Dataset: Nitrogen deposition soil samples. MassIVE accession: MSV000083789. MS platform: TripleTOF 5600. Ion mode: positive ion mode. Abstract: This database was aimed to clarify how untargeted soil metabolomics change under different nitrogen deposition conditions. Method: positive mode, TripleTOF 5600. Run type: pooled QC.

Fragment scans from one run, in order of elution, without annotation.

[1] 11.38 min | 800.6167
665.591 100.0, 701.616 50.0, 401.351 19.6, 384.325 16.8, 683.611 15.0, 184.074 13.5, 339.286 11.2, 603.536 10.9, 723.690 7.1, 683.585 6.1, 723.668 5.3, 442.405 4.6, 355.297 4.2, 603.510 3.3, 618.552 2.7, 618.539 2.5, 100.111 2.2, 621.552 2.2

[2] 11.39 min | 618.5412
618.540 100.0, 283.267 6.2, 601.315 5.7, 601.341 2.9, 165.092 2.0, 129.056 1.8, 183.098 1.6, 401.205 1.6, 573.393 0.9, 311.155 0.7, 255.228 0.6

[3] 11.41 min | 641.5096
641.506 100.0, 386.343 22.1, 195.033 7.4, 623.595 6.6, 582.540 6.4, 363.296 5.0

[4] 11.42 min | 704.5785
669.621 100.0, 687.630 35.8, 704.581 31.1, 668.599 27.7, 386.329 24.7, 668.622 23.9, 387.341 22.8, 403.360 13.1, 388.348 11.3, 402.354 10.9, 686.625 8.3, 404.374 8.0, 385.326 7.8, 401.352 7.7, 384.324 7.2, 687.662 6.3, 687.491 5.9, 385.342 5.6, 405.370 5.1, 667.594 4.9, 385.306 3.8, 651.592 3.7

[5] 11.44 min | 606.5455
588.541 100.0, 606.541 77.6, 552.514 42.2, 266.249 30.6, 304.300 26.2, 589.584 18.2, 570.510 16.1, 570.538 14.3, 264.174 12.2, 207.105 10.8, 287.273 10.2, 362.310 8.6, 177.131 8.0, 265.182 7.3, 95.085 7.3, 540.505 7.0, 208.102 4.3, 282.286 3.8, 524.514 3.4, 67.057 2.5

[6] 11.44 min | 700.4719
665.602 100.0, 384.327 44.0, 664.602 29.1, 401.347 28.4, 683.601 24.9, 682.623 17.9, 615.477 13.2, 615.507 10.3, 537.505 9.6, 386.354 9.4, 682.582 9.3, 385.322 7.6, 683.629 6.2, 647.608 6.1, 646.631 6.0, 149.030 5.1, 455.329 5.1, 403.366 4.8, 400.340 4.8, 682.683 4.7, 358.311 4.5, 401.369 3.6

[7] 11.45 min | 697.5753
679.601 100.0, 661.645 74.0, 620.623 64.5, 638.627 58.2, 679.642 55.0, 661.607 54.3, 643.617 51.1, 381.382 41.2, 652.592 39.2, 620.591 38.2, 397.387 32.5, 643.602 24.3, 105.069 15.7, 100.111 15.4, 382.369 15.0, 661.559 14.8, 386.341 11.3, 550.487 9.0, 516.228 8.7, 189.163 7.9, 414.376 7.8, 353.137 7.2

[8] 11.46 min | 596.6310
578.548 100.0, 543.588 12.7, 278.276 8.5, 561.485 5.9, 460.366 5.7, 560.545 5.5, 537.541 4.2, 560.517 3.9, 325.276 3.9, 282.284 3.3, 278.290 3.3, 266.283 3.2, 561.618 3.1, 95.086 2.9, 81.070 2.8, 280.298 2.8, 313.273 2.3, 550.559 2.3, 532.518 2.3, 532.551 2.3, 290.286 2.3, 109.101 2.2

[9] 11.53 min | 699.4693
663.591 100.0, 399.333 62.5, 681.611 49.3, 384.326 35.8, 641.501 32.9, 663.560 28.9, 382.305 25.4, 681.568 23.1, 681.579 23.1, 641.536 20.9, 355.295 15.6, 417.381 14.5, 401.340 14.2, 425.336 7.3, 401.361 7.1, 400.350 7.1, 399.412 7.1, 353.285 6.7, 149.133 6.5, 452.441 5.0, 400.315 4.7, 382.328 4.6

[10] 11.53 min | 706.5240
152.057 100.0, 671.648 97.8, 565.516 53.8, 689.293 49.5, 621.562 47.0, 345.151 42.0, 565.535 40.4, 621.516 37.6, 387.354 29.7, 670.625 29.3, 81.073 17.0, 205.108 16.2, 173.082 14.9, 73.030 12.9, 389.349 11.2, 689.335 9.9

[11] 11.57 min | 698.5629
619.518 100.0, 416.386 58.3, 680.614 50.2, 662.603 31.8, 374.340 20.2, 332.292 14.4, 698.554 11.2, 663.574 9.0, 80.050 6.4, 681.582 5.7, 425.322 5.4, 381.289 4.8, 398.379 4.1, 626.573 3.2, 644.594 3.0, 641.516 2.8, 304.261 2.6, 339.246 2.5, 680.682 2.5, 626.615 2.4, 278.250 2.4, 562.500 2.3

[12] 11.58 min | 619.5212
619.527 100.0, 416.387 64.3, 332.296 30.4, 374.342 30.1, 381.291 4.2, 339.243 3.4, 195.035 3.0, 522.526 2.0, 297.199 1.9, 201.112 1.4
